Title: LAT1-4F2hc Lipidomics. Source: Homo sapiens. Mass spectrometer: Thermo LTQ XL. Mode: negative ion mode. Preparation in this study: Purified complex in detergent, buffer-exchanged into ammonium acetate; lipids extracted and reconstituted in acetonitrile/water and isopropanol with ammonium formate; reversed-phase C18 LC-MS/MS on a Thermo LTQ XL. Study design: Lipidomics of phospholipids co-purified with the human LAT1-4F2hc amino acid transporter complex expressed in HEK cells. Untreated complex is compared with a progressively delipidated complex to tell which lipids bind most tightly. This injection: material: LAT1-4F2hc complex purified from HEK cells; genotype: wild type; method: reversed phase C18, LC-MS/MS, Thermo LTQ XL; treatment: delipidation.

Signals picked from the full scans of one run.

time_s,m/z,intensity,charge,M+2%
2261,544.120,2.4e4,-,-
2263,563.293,3.6e4,-,-
2263,574.318,2.4e4,-,-
2264,555.299,1.2e6,-,-
2264,509.273,2.8e4,-,-
2264,403.303,2.7e4,-,-
2265,537.208,2.3e4,-,-
2266,604.617,1.9e4,-,-
2266,546.273,1.9e4,-,-
2268,622.255,2.0e4,-,-
2272,596.409,3.5e4,-,-
2272,596.620,2.0e4,-,-
2278,557.304,5.4e4,-,-
2283,547.472,3.4e4,-,-
2283,1019.592,3.3e4,-,-
2302,547.266,2.2e4,-,-
2311,596.636,2.3e4,-,-
2313,509.293,3.5e5,-,-
2313,556.301,2.7e5,-,-
2314,451.288,5.7e5,1,-
2322,593.316,2.0e4,-,-
2327,574.318,2.1e4,-,-
2327,568.319,2.1e4,-,-
2330,596.211,1.9e4,-,-
2340,596.425,3.7e4,-,-
2360,596.610,2.0e4,-,-
2360,631.333,1.9e4,-,-
2364,596.399,3.6e4,-,-
2364,509.273,2.9e4,-,-
2364,611.325,1.9e4,-,-
2366,547.267,2.1e4,-,-
2368,451.288,5.3e5,1,-
2383,567.315,3.9e4,-,-
2383,620.311,3.1e4,-,-
2383,606.487,2.3e4,-,-
2404,775.391,2.2e4,-,-
2405,610.823,2.0e4,2,-
2408,566.825,2.4e4,-,-
2408,552.274,2.2e4,-,-
2410,511.297,1.9e4,-,-
2415,510.296,8.4e4,-,-
2423,606.488,2.3e4,-,-
2429,620.310,2.1e4,-,-
2430,596.382,3.8e4,-,-
2434,451.288,4.5e5,1,-
2434,596.176,2.1e4,-,-
2439,537.207,2.6e4,-,-
2439,509.272,2.0e4,-,-
2442,567.312,4.8e4,-,-
2442,596.595,2.1e4,-,-
2449,775.347,2.0e4,-,-
2459,509.275,2.1e4,-,-
2462,834.391,3.1e4,-,-
2464,596.393,3.6e4,-,-
2480,606.487,2.4e4,-,-
2499,1019.593,2.4e4,-,-
2500,775.390,2.4e4,-,-
2500,552.273,2.2e4,-,-
2500,657.363,1.9e4,-,-
2503,620.311,2.2e4,-,-
2510,596.338,3.6e4,-,-
2522,743.297,2.4e4,-,-
2528,605.241,2.5e4,-,-
2532,451.288,3.3e5,-,-
2532,596.550,2.1e4,-,-
2538,544.120,2.1e4,-,-
2547,613.342,2.5e7,1,6
2547,1135.680,7.6e6,-,-
2547,567.337,4.4e6,1,-
2547,603.315,1.8e6,1,26
2547,681.327,1.6e6,1,-
2547,630.329,1.4e6,-,-
2547,1077.634,1.6e5,-,-
2547,833.388,1.3e5,-,-
2547,775.391,4.4e4,-,-
2560,596.312,3.7e4,-,-
2573,451.288,4.5e5,1,-
2579,623.284,7.3e4,-,-
2610,596.214,4.0e4,-,-
2614,451.288,1.1e6,1,-
2614,445.548,3.4e4,-,-
2614,457.139,3.3e4,-,-
2614,459.720,2.2e4,-,-
2614,449.071,2.2e4,-,-
2618,596.004,2.0e4,-,-
2636,453.522,2.0e4,-,-
2637,451.288,1.1e6,1,2
2637,443.087,2.7e4,-,-
2647,743.297,2.7e4,-,-
2653,567.316,2.8e4,-,-
2655,606.311,1.9e4,-,-
2656,775.392,1.9e4,-,-
2670,445.549,3.7e4,-,-
2670,438.002,3.3e4,-,-
2670,443.086,2.6e4,-,-
2670,459.721,2.5e4,-,-
2671,451.289,1.3e6,1,2
2671,457.139,3.4e4,-,-
2671,449.272,2.4e4,-,-
2674,596.094,3.6e4,-,-
